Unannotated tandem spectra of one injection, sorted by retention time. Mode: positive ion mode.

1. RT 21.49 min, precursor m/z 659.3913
66.976 ... 4
89.060 ... 6
349.139 ... 13
363.156 ... 17
391.194 ... 9
485.302 ... 100
503.315 ... 14
526.342 ... 5
545.378 ... 56
573.375 ... 23

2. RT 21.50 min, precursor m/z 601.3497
323.162 ... 3
382.175 ... 100
383.178 ... 20
489.225 ... 3
545.288 ... 9
546.292 ... 4
569.324 ... 58
570.327 ... 22
571.329 ... 4
601.350 ... 91

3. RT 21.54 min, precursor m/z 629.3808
543.362 ... 21
544.366 ... 9
555.241 ... 11
555.327 ... 100
556.330 ... 43
557.316 ... 6
587.263 ... 13
587.357 ... 92
588.360 ... 39
589.362 ... 8

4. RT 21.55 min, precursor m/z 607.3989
64.051 ... 14
182.099 ... 15
203.821 ... 13
233.154 ... 47
250.072 ... 14
437.274 ... 23
457.227 ... 14
489.955 ... 15
565.332 ... 100
597.841 ... 14

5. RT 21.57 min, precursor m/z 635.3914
241.157 ... 5
249.185 ... 16
271.130 ... 6
299.162 ... 13
313.178 ... 49
314.185 ... 100
329.137 ... 8
331.154 ... 3
331.191 ... 9
575.322 ... 2

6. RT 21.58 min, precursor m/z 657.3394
583.193 ... 7
583.286 ... 68
584.289 ... 28
585.292 ... 4
601.299 ... 7
615.215 ... 12
615.314 ... 100
616.218 ... 5
616.318 ... 40
617.322 ... 9

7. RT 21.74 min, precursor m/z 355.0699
73.048 ... 8
91.058 ... 100
114.073 ... 11
268.978 ... 31
285.010 ... 58
286.010 ... 4
286.989 ... 19
303.020 ... 36
304.999 ... 4
355.070 ... 9

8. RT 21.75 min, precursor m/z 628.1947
109.033 ... 3
139.996 ... 3
171.006 ... 7
189.015 ... 11
301.141 ... 29
349.235 ... 100
350.241 ... 13
367.245 ... 16
471.875 ... 3
516.267 ... 4

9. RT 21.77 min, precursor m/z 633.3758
195.027 ... 15
210.050 ... 68
249.185 ... 36
382.176 ... 56
384.191 ... 31
385.199 ... 14
427.208 ... 15
445.307 ... 12
569.342 ... 50
601.371 ... 100

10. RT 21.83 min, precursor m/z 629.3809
324.169 ... 13
325.174 ... 12
368.163 ... 14
369.165 ... 18
410.206 ... 61
411.210 ... 100
544.347 ... 82
556.312 ... 24
570.328 ... 63
588.358 ... 45

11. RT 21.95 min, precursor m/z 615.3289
354.108 ... 26
355.115 ... 100
469.243 ... 2
500.303 ... 4

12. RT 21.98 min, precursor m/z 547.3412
263.070 ... 11
293.153 ... 15
319.133 ... 58
349.217 ... 15
351.159 ... 13
375.196 ... 100
407.221 ... 9
431.258 ... 36
445.310 ... 12
460.334 ... 15

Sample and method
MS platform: Q Exactive
Run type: blank
Study: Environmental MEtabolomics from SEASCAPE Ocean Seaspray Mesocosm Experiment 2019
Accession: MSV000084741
